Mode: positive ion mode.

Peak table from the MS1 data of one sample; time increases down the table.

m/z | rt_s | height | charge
193.122 | 455 | 6.2e3 | -
133.100 | 455 | 6.0e3 | -
149.095 | 455 | 6.0e3 | -
151.147 | 455 | 6.0e3 | -
358.163 | 455 | 5.7e3 | -
119.084 | 455 | 5.6e3 | -
163.148 | 455 | 5.2e3 | -
848.542 | 455 | 5.1e3 | -
367.187 | 455 | 4.7e3 | -
678.501 | 455 | 4.7e3 | -
667.485 | 455 | 4.6e3 | -
818.595 | 455 | 4.6e3 | -
181.121 | 455 | 4.4e3 | -
205.196 | 455 | 3.7e3 | -
702.536 | 455 | 3.6e3 | -
461.202 | 455 | 3.6e3 | -
782.851 | 455 | 2.7e4 | -
359.166 | 455 | 2.6e4 | 1
732.552 | 455 | 2.6e4 | 1
766.571 | 455 | 2.5e4 | 1
850.551 | 455 | 2.3e4 | 1
746.595 | 455 | 2.1e4 | 1
669.413 | 455 | 1.8e4 | 1
802.536 | 455 | 1.7e4 | -
687.388 | 455 | 1.7e4 | 1
603.532 | 455 | 1.5e4 | 1
712.452 | 455 | 1.3e4 | -
605.549 | 455 | 1.3e4 | 1
203.180 | 455 | 1.2e4 | -
876.571 | 455 | 1.1e4 | 1
813.682 | 455 | 1.1e4 | 1
740.479 | 455 | 9.4e3 | -
614.448 | 455 | 9.0e3 | 1
209.153 | 455 | 9.0e3 | -
517.287 | 455 | 8.9e3 | -
675.434 | 455 | 8.2e3 | 1
575.504 | 455 | 8.0e3 | -
836.609 | 455 | 7.5e3 | 1
601.517 | 455 | 7.4e3 | 1
346.274 | 455 | 7.4e3 | -
121.100 | 455 | 7.4e3 | -
91.054 | 455 | 7.1e3 | -
427.304 | 455 | 6.9e3 | -
175.147 | 455 | 6.5e3 | -
167.106 | 455 | 6.3e3 | -
793.547 | 455 | 6.1e3 | -
105.069 | 455 | 6.1e3 | -
129.069 | 455 | 5.9e3 | -
609.486 | 455 | 5.7e3 | 1
496.339 | 455 | 5.4e3 | -
263.201 | 455 | 4.9e3 | -
718.546 | 455 | 4.9e3 | -
165.053 | 455 | 4.1e3 | -
157.099 | 455 | 3.9e3 | -
277.178 | 455 | 3.9e3 | -
187.148 | 455 | 3.8e3 | -
143.086 | 455 | 3.6e3 | -
559.385 | 455 | 3.6e3 | -
808.870 | 455 | 3.5e3 | -
725.830 | 456 | 7.6e3 | -
417.200 | 456 | 7.4e3 | -
137.132 | 456 | 5.6e3 | -
117.069 | 456 | 5.1e3 | -
522.362 | 456 | 5.1e3 | -
208.140 | 456 | 3.7e3 | -
734.566 | 456 | 1.6e4 | -
744.591 | 456 | 1.6e4 | -
703.846 | 456 | 9.5e3 | -
772.611 | 456 | 8.4e3 | 1
502.326 | 456 | 1.6e4 | 1
731.367 | 457 | 9.7e3 | 1
237.219 | 457 | 5.0e3 | -
313.272 | 457 | 1.8e4 | 1
425.285 | 457 | 1.2e4 | -
738.470 | 458 | 4.1e3 | -
510.352 | 458 | 5.8e3 | -
133.062 | 458 | 4.5e3 | -
149.082 | 458 | 4.8e3 | -
383.279 | 459 | 5.1e3 | -
280.098 | 459 | 4.0e3 | -
369.210 | 459 | 2.3e4 | 1
385.180 | 459 | 7.8e3 | -
353.233 | 459 | 5.2e3 | -
295.240 | 459 | 4.4e3 | -
247.167 | 459 | 6.0e3 | -
552.400 | 460 | 5.7e3 | -
354.289 | 460 | 5.4e3 | -
314.261 | 460 | 4.3e3 | -
218.151 | 460 | 4.0e3 | -
182.961 | 460 | 4.7e3 | -
745.594 | 461 | 6.7e3 | -
506.360 | 461 | 5.5e3 | -
524.372 | 461 | 4.5e3 | -
606.553 | 461 | 4.4e3 | -
689.403 | 461 | 4.4e3 | -
559.384 | 461 | 3.5e3 | -
341.304 | 461 | 2.9e4 | 1
583.323 | 461 | 2.8e4 | 1
343.287 | 461 | 2.1e4 | 2
565.312 | 461 | 1.8e4 | 1
546.486 | 461 | 1.7e4 | 1
161.131 | 461 | 1.4e4 | -
189.164 | 461 | 1.4e4 | -
614.451 | 461 | 1.3e4 | 1
207.174 | 461 | 1.2e4 | -
783.071 | 461 | 1.0e4 | -
803.521 | 461 | 9.5e3 | -
133.100 | 461 | 9.3e3 | -
344.244 | 461 | 9.2e3 | -
437.192 | 461 | 8.8e3 | -
747.599 | 461 | 8.4e3 | -
818.599 | 461 | 8.3e3 | -
750.531 | 461 | 7.4e3 | 1
119.084 | 461 | 7.3e3 | -
543.480 | 461 | 7.1e3 | 1
599.502 | 461 | 6.9e3 | -
718.573 | 461 | 6.7e3 | 1
518.320 | 461 | 6.4e3 | -
165.125 | 461 | 6.3e3 | -
749.511 | 461 | 6.2e3 | -
303.218 | 461 | 5.8e3 | -
121.101 | 461 | 5.7e3 | -
860.613 | 461 | 5.7e3 | 1
546.354 | 461 | 5.6e3 | -
259.242 | 461 | 4.9e3 | -
181.160 | 461 | 4.7e3 | -
362.238 | 461 | 4.7e3 | -
334.165 | 461 | 4.4e3 | -
721.472 | 461 | 4.4e3 | -
536.372 | 461 | 4.3e3 | -
496.340 | 461 | 4.3e3 | -
561.489 | 461 | 3.8e3 | -
151.110 | 461 | 3.8e3 | -
510.320 | 461 | 3.5e3 | -
794.588 | 461 | 3.1e4 | -
335.165 | 461 | 2.7e4 | 1
184.073 | 461 | 2.3e4 | -
854.564 | 461 | 2.3e4 | 1
666.483 | 461 | 2.1e4 | 1
808.873 | 461 | 2.0e4 | -
741.533 | 461 | 1.9e4 | -
730.538 | 461 | 1.9e4 | -
796.583 | 461 | 1.9e4 | -
175.147 | 461 | 1.7e4 | 1
816.582 | 461 | 1.6e4 | -
740.553 | 461 | 1.5e4 | -
724.513 | 461 | 1.4e4 | -
465.234 | 461 | 1.4e4 | -
639.390 | 461 | 1.2e4 | 1
793.555 | 461 | 1.2e4 | -
193.158 | 461 | 1.2e4 | -
577.518 | 461 | 1.1e4 | 1
179.143 | 461 | 1.1e4 | -
147.117 | 461 | 1.1e4 | -
149.132 | 461 | 1.0e4 | -
163.147 | 461 | 1.0e4 | -
700.490 | 461 | 9.9e3 | 1
443.252 | 461 | 9.7e3 | -
461.197 | 461 | 9.3e3 | -
437.198 | 461 | 9.2e3 | -
848.539 | 461 | 9.2e3 | 1
221.224 | 461 | 8.8e3 | -
764.546 | 461 | 8.2e3 | 1
135.116 | 461 | 7.6e3 | -
105.069 | 461 | 7.1e3 | -
109.100 | 461 | 5.9e3 | -
625.519 | 461 | 5.8e3 | 1
457.220 | 461 | 5.7e3 | -
709.493 | 461 | 5.3e3 | -
735.585 | 461 | 5.2e3 | -
169.025 | 461 | 5.2e3 | -
837.664 | 461 | 4.9e3 | -
763.603 | 461 | 4.9e3 | -
743.549 | 461 | 4.7e3 | -
780.832 | 461 | 4.3e3 | -
711.539 | 461 | 4.2e3 | -
588.444 | 461 | 4.2e3 | -
95.085 | 461 | 4.2e3 | -
542.491 | 461 | 4.1e3 | -
414.270 | 461 | 4.0e3 | -
167.141 | 461 | 3.7e3 | -
395.351 | 461 | 3.6e3 | -
666.478 | 462 | 2.0e4 | 1
723.492 | 462 | 2.0e4 | -
876.568 | 462 | 2.0e4 | 1
792.585 | 462 | 1.7e4 | -
742.535 | 462 | 1.5e4 | -
790.559 | 462 | 1.4e4 | 1
707.375 | 462 | 1.3e4 | -
393.198 | 462 | 1.2e4 | -
836.609 | 462 | 1.1e4 | -
261.130 | 462 | 8.0e3 | -
341.162 | 462 | 7.5e3 | -
518.327 | 462 | 6.3e3 | -
729.583 | 462 | 5.7e3 | -
858.590 | 462 | 5.4e3 | -
709.367 | 462 | 5.3e3 | -
941.609 | 462 | 4.6e3 | 1
797.622 | 462 | 4.5e3 | -
722.501 | 462 | 4.4e3 | -
